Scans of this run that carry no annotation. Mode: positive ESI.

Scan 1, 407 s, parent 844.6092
184.0731 23; 185.0766 1; 784.6027 1; 786.5931 36; 794.6430 1; 834.5671 1; 834.5934 2; 834.6206 2; 835.5781 2; 835.6117 7; 835.6560 1; 836.6096 9; 837.6111 1; 844.6153 100

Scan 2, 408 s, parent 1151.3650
184.0739 8; 599.4989 4; 723.4802 7; 723.5104 3; 748.6087 3; 759.5582 1; 760.5832 88; 761.5918 15; 782.5700 100; 783.5349 2; 783.5740 15; 784.6009 2; 794.5700 1; 1151.3702 25

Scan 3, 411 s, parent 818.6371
184.0747 33; 760.5833 100; 786.5986 6; 808.5802 1; 810.5986 45

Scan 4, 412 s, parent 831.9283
184.0748 44; 185.0756 5; 627.5331 3; 648.5784 3; 649.5216 22; 772.5408 3; 773.4999 13; 773.5555 2; 773.5858 2; 786.5551 2; 810.5936 100; 810.9592 2; 811.6028 90; 812.6045 14

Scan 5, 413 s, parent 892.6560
184.0756 11; 524.3641 1; 627.5155 2; 831.9476 1; 832.5549 1; 834.5997 100; 892.6483 15

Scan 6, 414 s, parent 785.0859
86.0979 2; 124.9998 3; 184.0730 100; 185.0735 10; 749.5248 2; 760.5982 6; 761.5808 4; 782.0781 2; 782.1262 2; 782.5551 3; 782.5809 3; 783.0614 2; 783.5480 2; 783.5763 4

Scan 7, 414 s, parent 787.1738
86.0982 4; 125.0006 10; 166.0634 2; 184.0738 100; 184.8506 3; 184.9635 5; 185.0760 17; 502.3284 2; 506.3586 1; 524.3694 4; 525.3752 2; 603.5301 1; 784.0833 4; 785.0782 7

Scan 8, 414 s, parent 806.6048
184.0742 50; 502.3245 3; 503.3252 2; 506.3577 1; 651.5362 2; 784.6005 2; 786.6017 100; 787.6024 2; 803.9951 1

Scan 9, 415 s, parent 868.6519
184.0739 12; 810.5994 100; 868.6488 17

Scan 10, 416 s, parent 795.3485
184.0734 20; 185.0764 1; 654.5480 1; 784.0808 1; 786.5961 100; 787.6004 29

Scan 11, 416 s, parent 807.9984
146.9828 1; 184.0733 58; 185.0761 6; 603.5344 2; 625.5126 8; 749.5073 11; 786.5970 88; 787.5997 100; 788.6006 37

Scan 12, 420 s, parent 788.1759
86.0986 3; 125.0012 7; 166.0634 1; 184.0746 100; 185.0773 33; 186.0787 8; 525.3748 2; 785.0760 4; 786.0779 4; 786.6100 2

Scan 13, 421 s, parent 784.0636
86.0976 1; 125.0002 2; 184.0735 100; 185.0783 5; 628.5491 2; 723.4709 1; 723.4972 1; 759.5266 1; 759.5905 1; 760.5775 2; 780.5953 1; 782.0435 1; 782.0876 3; 784.0660 3

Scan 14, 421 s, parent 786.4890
86.0980 5; 125.0002 11; 166.0627 2; 184.0732 100; 184.8505 5; 184.8648 3; 184.9624 8; 185.0681 8; 185.1688 6; 502.3259 4; 506.3553 4; 524.3702 10; 603.5276 5; 784.0791 26

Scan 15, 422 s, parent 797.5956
124.9996 2; 184.0735 100; 185.0769 9; 614.5256 3; 625.5181 4; 656.5598 2; 738.5101 3; 749.5068 6; 786.6000 37; 787.6043 3; 795.0583 2

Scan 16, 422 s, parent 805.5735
184.0724 7; 185.0776 2; 502.3320 9; 506.3587 7; 603.5372 6; 622.4691 2; 663.4319 3; 746.5262 4; 746.5914 1; 747.5655 2; 747.6064 8; 765.4688 1; 786.5860 2; 805.5695 100

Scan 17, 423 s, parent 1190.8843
184.0727 11; 259.1700 6; 744.5726 5; 774.5994 10; 775.6004 6; 786.5970 84; 787.6005 39; 788.6015 7; 808.5817 72; 809.5854 30; 810.5897 7; 812.6013 4; 1173.7645 4; 1190.8738 100

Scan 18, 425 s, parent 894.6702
184.0741 9; 836.6129 100; 894.6596 19

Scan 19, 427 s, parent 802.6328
184.0738 22; 185.0766 3; 186.0774 1; 603.5304 2; 661.5529 1; 744.5891 56; 774.6095 5; 775.5957 2; 775.6140 2; 786.6011 1; 792.5542 1; 792.5985 1; 800.0440 1; 802.6265 100

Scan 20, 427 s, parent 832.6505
184.0744 20; 506.3580 3; 506.3834 1; 507.3733 2; 528.3489 5; 529.3438 3; 630.5526 2; 649.5195 11; 773.4699 1; 773.5162 12; 774.6003 100; 812.6089 8; 813.6140 2; 829.9328 1

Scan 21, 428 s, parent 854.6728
184.0732 12; 652.5309 1; 652.5538 1; 776.5425 1; 796.6218 100; 854.6653 14

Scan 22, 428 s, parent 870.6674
184.0746 11; 810.0188 1; 812.6153 100; 870.6695 14

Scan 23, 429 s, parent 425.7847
86.0975 3; 125.0008 2; 163.0157 3; 323.2284 6; 344.1169 1; 345.2111 100; 346.2167 2; 363.2176 2; 425.7870 25

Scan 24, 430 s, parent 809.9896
125.0015 2; 184.0739 100; 185.0773 2; 625.5115 2; 626.5154 8; 651.5272 2; 750.5123 10; 782.6375 2; 784.5823 2; 786.6200 2; 787.6101 4; 788.5873 2; 789.6323 2; 806.5428 2

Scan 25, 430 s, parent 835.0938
146.9818 8; 184.0736 25; 491.2534 3; 629.5468 16; 630.5474 7; 651.5286 82; 652.5350 40; 775.5172 100; 776.5273 51; 812.6109 6; 813.6223 3; 814.6125 3; 835.0963 9

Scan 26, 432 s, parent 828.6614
184.0732 16; 768.5855 2; 770.6033 100; 828.6505 40

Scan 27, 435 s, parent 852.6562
184.0733 12; 794.6066 100; 852.6485 25

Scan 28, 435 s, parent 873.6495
184.0734 13; 185.0749 2; 186.0810 1; 786.5988 3; 813.6107 1; 814.5601 3; 814.6146 6; 814.6528 2; 815.6245 68; 870.8247 1; 873.6524 100

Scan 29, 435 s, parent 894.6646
184.0730 10; 836.6151 100

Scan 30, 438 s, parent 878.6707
184.0757 14; 715.4524 2; 758.5054 11; 776.5156 2; 789.6006 1; 790.6047 2; 791.6196 4; 791.6692 1; 810.6329 1; 818.4601 1; 818.5328 12; 820.6212 100; 860.6409 1; 878.6630 21

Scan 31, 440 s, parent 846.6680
184.0748 12; 786.0848 1; 788.6125 100; 846.6612 16

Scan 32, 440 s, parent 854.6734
184.0741 12; 788.6206 1; 796.6212 100; 854.6697 13

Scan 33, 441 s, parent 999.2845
281.0556 5; 355.0591 6; 355.0746 6; 356.0748 17; 371.1151 9; 372.1012 9; 429.0939 6; 430.0818 6; 430.0966 6; 445.1121 9; 446.1152 8; 789.6122 6; 964.2769 12; 999.2883 100

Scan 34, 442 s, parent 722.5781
579.5306 13; 580.5373 16; 581.5406 100

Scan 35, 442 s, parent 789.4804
86.0981 4; 125.0005 9; 166.0630 2; 184.0738 100; 184.8504 3; 184.9635 6; 185.0764 36; 505.3471 2; 524.3708 3; 525.3726 4; 606.5508 3; 787.0880 19

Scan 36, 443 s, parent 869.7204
184.0734 19; 811.5834 4; 811.6644 100; 869.7153 11

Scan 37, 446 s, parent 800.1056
125.0003 3; 184.0735 100; 185.0767 7; 627.5304 6; 628.5391 4; 658.5805 5; 751.5246 8; 752.5252 6; 757.5170 2; 781.6465 3; 788.6148 58; 789.6210 44; 790.6193 2; 800.1049 14

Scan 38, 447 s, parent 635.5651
163.1498 3; 177.1648 2; 243.2119 7; 244.2166 6; 261.2225 12; 262.2265 8; 335.2598 25; 336.2632 28; 337.2745 21; 338.2766 24; 339.2903 75; 340.2947 85; 600.5058 100; 618.5192 73

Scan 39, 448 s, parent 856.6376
184.0749 16; 796.6393 3; 797.5167 1; 797.6224 1; 798.6348 71; 856.6452 100

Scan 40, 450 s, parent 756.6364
184.0730 17; 236.2370 23; 264.2713 5; 363.2923 8; 364.2939 17; 365.2969 9; 392.2933 4; 393.2946 8; 394.3006 4; 558.5632 12; 576.5699 45; 594.5762 6; 615.5631 32; 738.6194 100

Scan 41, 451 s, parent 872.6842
184.0740 10; 814.6290 100; 872.6769 21

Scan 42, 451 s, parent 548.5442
195.0327 3; 224.2398 4; 236.2375 25; 252.2684 4; 254.2520 6; 264.2686 41; 264.2990 5; 282.2787 5; 284.2897 2; 305.1349 3; 312.3249 3; 530.5248 9; 546.8157 2; 548.5363 100

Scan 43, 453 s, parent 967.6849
184.0736 15; 755.6367 1; 773.6510 100; 967.6798 25

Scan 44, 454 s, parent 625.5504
59.0637 47; 195.0459 1; 237.0799 1; 327.2924 1; 328.2495 2; 408.3220 1; 590.4942 1; 590.5142 3; 607.5876 2; 608.3491 1; 608.4518 2; 608.5424 3; 623.5468 1; 625.5465 100

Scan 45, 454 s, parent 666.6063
59.0668 2; 83.0868 3; 100.1135 29; 293.1867 4; 313.2758 2; 369.3466 8; 549.5304 3; 606.4302 2; 606.4594 8; 631.5298 5; 648.6128 3; 649.4518 4; 664.0840 2; 666.6089 100

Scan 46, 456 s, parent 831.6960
184.0744 33; 773.6485 74; 831.6906 100

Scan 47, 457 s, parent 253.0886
59.0636 43; 88.9386 3; 114.9536 3; 116.9692 67; 134.9790 6; 152.9884 3; 195.0372 100; 253.0896 10

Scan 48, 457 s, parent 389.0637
116.9687 29; 134.9783 5; 152.9903 2; 195.0370 100; 329.0088 1; 371.0542 22; 389.0659 6

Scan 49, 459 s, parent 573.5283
195.0354 7; 285.2389 2; 286.2480 2; 286.2647 2; 299.2611 12; 300.2552 9; 300.2736 8; 313.2711 13; 313.2906 3; 314.2778 15; 327.2906 2; 538.4925 100; 556.4228 3; 556.4944 3

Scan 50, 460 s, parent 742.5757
100.1122 35; 184.0744 8; 321.3134 3; 337.2755 20; 343.1945 3; 406.3073 12; 480.3484 3; 579.5399 4; 601.5278 12; 638.4792 3; 667.4784 4; 682.4874 5; 707.5991 4; 742.5698 100

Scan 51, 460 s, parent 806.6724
184.0729 29; 623.4998 4; 665.5764 3; 665.6051 1; 746.2413 1; 747.4896 6; 747.5958 3; 748.6176 100; 806.6674 39

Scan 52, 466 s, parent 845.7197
184.0744 21; 769.6595 1; 785.1354 1; 787.6656 100; 845.7200 14

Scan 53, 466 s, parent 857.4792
116.9664 2; 184.0752 16; 195.0376 11; 798.6365 4; 799.5956 3; 799.6555 100; 813.6799 3; 857.4805 17

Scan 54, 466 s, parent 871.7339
184.0744 19; 795.6722 2; 811.0784 1; 813.6808 100; 871.7343 13

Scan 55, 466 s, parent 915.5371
184.0763 18; 195.0390 9; 253.0880 42; 721.5023 100; 721.5317 43; 787.6693 13; 813.6826 26; 836.6642 10; 857.4903 20; 857.5801 5; 857.6951 8; 898.6417 5; 912.7086 5; 915.5250 14

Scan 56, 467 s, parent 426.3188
86.0980 2; 104.1128 2; 162.9467 14; 180.9582 1; 184.0765 2; 222.0185 5; 240.0275 1; 264.2664 14; 307.2136 2; 383.1644 1; 404.3168 2; 408.3027 1; 417.3193 15; 426.3199 100

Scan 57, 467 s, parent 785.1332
124.9994 2; 184.0743 100; 185.0831 6; 643.5854 6; 760.5929 4; 760.6396 2; 767.6140 4; 781.5688 3; 782.6073 9

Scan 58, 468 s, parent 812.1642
184.0749 100; 626.5856 23; 628.5843 12; 652.6033 12; 750.5831 24; 751.5703 11; 752.5779 15; 776.5966 17; 777.5895 13; 787.6700 52; 788.6753 42; 809.6478 90; 810.6462 80; 812.1617 29

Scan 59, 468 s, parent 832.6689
184.0731 14; 612.6011 2; 612.6218 1; 630.6179 3; 649.5087 1; 652.6194 2; 670.6062 2; 670.6355 4; 691.5862 2; 773.4873 1; 773.5146 2; 774.6354 100; 803.1213 3; 832.6592 78

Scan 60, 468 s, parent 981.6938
184.0736 15; 787.5950 2; 787.6685 100; 981.6918 26

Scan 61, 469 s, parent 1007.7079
184.0740 13; 813.6812 100; 1007.7072 21

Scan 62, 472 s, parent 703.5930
59.0628 14; 124.9977 5; 184.0738 100; 369.3427 2; 391.3822 2; 429.3749 39; 430.3762 2; 504.3032 3; 509.4697 2

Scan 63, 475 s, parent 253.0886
59.0631 40; 88.9386 2; 114.9523 3; 116.9690 68; 134.9790 5; 152.9888 3; 195.0367 100; 253.0913 11

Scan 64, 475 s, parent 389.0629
116.9683 30; 134.9790 4; 152.9895 2; 195.0366 100; 329.0071 2; 371.0537 24; 389.0655 6

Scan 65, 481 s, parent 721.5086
59.0630 5; 184.0759 5; 185.0779 1; 313.2751 1; 579.5585 2; 580.5284 24; 580.5563 10; 661.4436 6; 721.5015 100

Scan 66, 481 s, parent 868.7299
184.0735 55; 185.0759 5; 808.6939 13; 810.5989 100; 832.6659 5; 836.6577 5

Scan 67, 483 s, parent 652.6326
59.0625 16; 337.2771 14; 355.2887 4; 355.3212 15; 381.2993 11; 409.3367 4; 435.3373 3; 463.3842 3; 547.4776 4; 616.5904 3; 617.5201 6; 617.5549 10; 634.6066 10; 652.6329 100

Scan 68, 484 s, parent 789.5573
116.9684 5; 134.9783 1; 184.0740 48; 185.0780 6; 186.0784 1; 195.0366 100

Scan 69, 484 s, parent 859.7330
184.0739 18; 640.6026 2; 764.5885 2; 801.6832 100; 859.7311 20

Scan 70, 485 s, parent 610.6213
59.0627 23; 165.0940 4; 263.2364 5; 311.2412 4; 311.2578 13; 313.2720 27; 313.2863 4; 337.2740 29; 339.2925 32; 369.3497 15; 370.3673 8; 495.4004 5; 575.4971 100; 577.5150 5

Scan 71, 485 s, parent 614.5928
313.2742 11; 314.2776 19; 315.2805 12; 339.2905 9; 340.2932 20; 341.2970 16; 577.5164 3; 578.5167 3; 579.5255 100; 597.5349 7

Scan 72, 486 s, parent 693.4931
59.0654 7; 236.2379 10; 295.1987 13; 313.2015 4; 321.2096 76; 339.2067 5; 339.2274 11; 377.2439 19; 573.4590 5; 576.5416 6; 576.5728 53; 594.5733 14; 594.5991 9; 633.4717 100

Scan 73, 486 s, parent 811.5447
184.0739 39; 185.0768 3; 217.0189 40; 262.2543 13; 263.2578 6; 613.5976 3; 613.6215 6; 617.5061 100; 628.5896 4; 631.6204 32; 649.6364 4; 752.5303 5; 752.5760 5; 793.6725 89

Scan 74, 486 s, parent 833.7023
184.0735 100; 185.0717 7; 359.2632 6; 388.2987 6; 475.3735 6; 650.5121 9; 650.5865 16; 692.5977 9; 774.5273 12; 775.6307 13; 775.6732 8; 831.0477 8

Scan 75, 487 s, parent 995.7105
184.0730 14; 401.1926 1; 801.6027 1; 801.6818 100; 995.7116 21

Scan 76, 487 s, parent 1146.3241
281.0551 4; 295.1003 2; 341.0157 3; 355.0706 12; 371.1041 11; 429.0876 8; 445.1212 11; 503.1073 1; 503.1291 1; 550.6343 3; 551.6203 2; 1095.2766 2; 1111.2911 14; 1146.3245 100

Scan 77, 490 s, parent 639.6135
265.2527 1; 266.2583 1; 337.2746 4; 338.2786 5; 339.2909 41; 340.2950 47; 341.3066 5; 342.3096 6; 602.6013 1; 603.5317 2; 604.5377 100; 622.5488 9

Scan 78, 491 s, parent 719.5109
59.0622 7; 262.2524 27; 264.2674 4; 280.2610 4; 319.1976 14; 321.2108 43; 377.2290 4; 377.2510 3; 404.3306 4; 584.5850 10; 602.5847 100; 620.5974 32; 641.5405 3; 659.4937 66

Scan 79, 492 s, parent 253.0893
59.0635 46; 88.9372 4; 114.9524 4; 116.9686 83; 134.9798 8; 152.9890 3; 195.0374 100; 253.0921 10

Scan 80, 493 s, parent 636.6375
59.0628 17; 250.2520 5; 264.2666 19; 313.2758 4; 337.2785 22; 339.2908 30; 430.3937 4; 578.5767 11; 600.6190 6; 601.5200 56; 618.6136 48; 619.3284 2; 619.5190 9; 636.6387 100

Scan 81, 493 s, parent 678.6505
59.0632 11; 261.2336 1; 379.2716 1; 381.3006 10; 383.3182 2; 407.3157 13; 573.4902 12; 579.5812 1; 580.5258 1; 602.5958 3; 620.6083 2; 660.6588 2; 661.5270 1; 678.6465 100

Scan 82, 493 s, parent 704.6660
59.0627 11; 184.0725 5; 262.2610 1; 563.5459 1; 628.6007 3; 628.6313 1; 646.6063 1; 687.5724 1; 702.4103 1; 702.4409 1; 704.6652 100

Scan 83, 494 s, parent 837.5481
217.0177 2; 643.5237 9; 654.6136 51; 778.6058 100; 834.9907 2; 837.5573 4

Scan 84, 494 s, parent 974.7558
264.2715 12; 614.6227 9; 632.6326 75; 650.6390 9; 654.6120 15; 778.6074 16; 780.5511 26; 780.5882 8; 837.6790 15; 889.6035 5; 913.6666 7; 914.6699 72; 956.7366 79; 974.7471 100

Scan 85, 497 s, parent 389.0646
116.9685 29; 134.9789 4; 152.9875 2; 195.0367 100; 329.0114 1; 371.0560 20; 389.0665 6

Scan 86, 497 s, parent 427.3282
118.9196 2; 162.9481 16; 180.9652 2; 184.0742 3; 195.0385 2; 222.0157 3; 222.0278 2; 232.9914 2; 264.2722 14; 295.2054 2; 308.2108 2; 344.9842 2; 418.3249 26; 427.3269 100

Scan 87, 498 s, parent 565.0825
116.9682 2; 195.0362 26; 252.9552 1; 268.9519 3; 295.0026 1; 310.9915 3; 311.0087 1; 329.0087 10; 353.0433 1; 369.8780 1; 371.0545 100; 550.6133 2; 550.6344 3; 565.0781 5

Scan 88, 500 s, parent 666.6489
59.0630 8; 300.2875 1; 337.2744 9; 339.2861 1; 340.2950 1; 367.3125 1; 369.3379 12; 590.5833 2; 590.6042 1; 630.6194 1; 631.5647 21; 648.6247 13; 649.5486 1; 666.6443 100

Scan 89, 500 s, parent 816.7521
86.0980 2; 125.0005 5; 184.0739 100; 185.0766 34; 758.5655 6; 798.6918 15; 814.0866 10

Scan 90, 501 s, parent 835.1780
361.2739 5; 362.2794 3; 474.3686 4; 475.3723 3; 614.6247 3; 615.6319 3; 632.6404 4; 633.6279 2; 694.6152 4; 776.5948 2; 794.5739 2; 805.6401 7; 832.6278 2; 835.1736 100

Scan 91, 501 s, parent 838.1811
146.9818 2; 184.0740 2; 632.6360 2; 654.6125 71; 655.6135 39; 778.6066 100; 779.6086 82; 780.6031 2; 820.7083 2; 834.9773 2; 835.9875 2; 838.1821 13

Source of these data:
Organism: Homo sapiens
Time: about 3 weeks, before tenth ECT
Treatment: electroconvulsive therapy
Material: blood plasma
Method: QTOF positive mode
Clinical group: treatment-resistant depression
Dataset: Metabolomics Workbench ST000775 - GNPS - Michigan Biomarkers for Refractory Depression (Bluebird) metabolomics pilot study
